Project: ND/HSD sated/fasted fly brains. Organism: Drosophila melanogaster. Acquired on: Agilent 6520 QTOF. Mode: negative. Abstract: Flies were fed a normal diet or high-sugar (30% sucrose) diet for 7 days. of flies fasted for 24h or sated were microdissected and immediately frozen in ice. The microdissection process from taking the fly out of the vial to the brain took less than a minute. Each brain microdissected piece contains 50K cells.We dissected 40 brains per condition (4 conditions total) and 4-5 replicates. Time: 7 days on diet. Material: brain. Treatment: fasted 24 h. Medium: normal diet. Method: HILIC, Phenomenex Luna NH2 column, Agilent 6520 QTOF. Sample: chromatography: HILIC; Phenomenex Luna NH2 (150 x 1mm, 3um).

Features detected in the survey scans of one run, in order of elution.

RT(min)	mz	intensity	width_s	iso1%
11.19	193.052	9.6e2	24	-
11.19	114.925	7.0e2	62	-
11.23	233.042	7.7e2	8	-
11.24	701.189	8.2e2	35	-
11.26	254.961	1.0e3	6	-
11.28	665.213	2.0e3	25	30
11.31	254.905	7.5e2	16	-
11.34	122.967	1.3e3	15	-
11.34	204.912	9.0e2	6	-
11.34	138.943	7.5e2	18	-
11.38	129.090	8.5e2	13	-
11.39	204.913	9.6e2	6	-
11.43	254.958	1.4e3	15	-
11.43	98.952	1.1e3	38	-
11.43	156.954	1.1e3	12	-
11.44	120.038	8.0e2	6	-
11.44	94.980	7.1e2	35	-
11.46	1030.013	1.6e3	152	-
11.46	691.974	1.4e3	5	-
11.46	246.898	1.1e3	12	-
11.46	198.963	1.0e3	13	-
11.46	246.979	9.0e2	5	-
11.46	807.989	7.2e2	12	-
11.46	1042.042	6.6e2	30	-
11.48	230.917	1.3e3	16	-
11.48	249.038	1.2e3	20	-
11.48	352.859	8.7e2	22	-
11.51	233.924	1.2e3	8	-
11.51	304.856	8.3e2	13	-
11.51	131.045	7.1e2	24	-
11.51	238.889	6.5e2	15	-
11.53	292.889	1.1e3	11	28
11.53	364.889	1.0e3	7	-
11.53	325.020	7.5e2	5	-
11.54	240.881	6.6e2	10	50
11.54	366.883	6.6e2	6	-
11.56	430.733	7.3e2	6	-
11.56	318.804	7.3e2	21	-
11.58	258.847	1.6e3	21	-
11.58	198.892	1.4e3	23	-
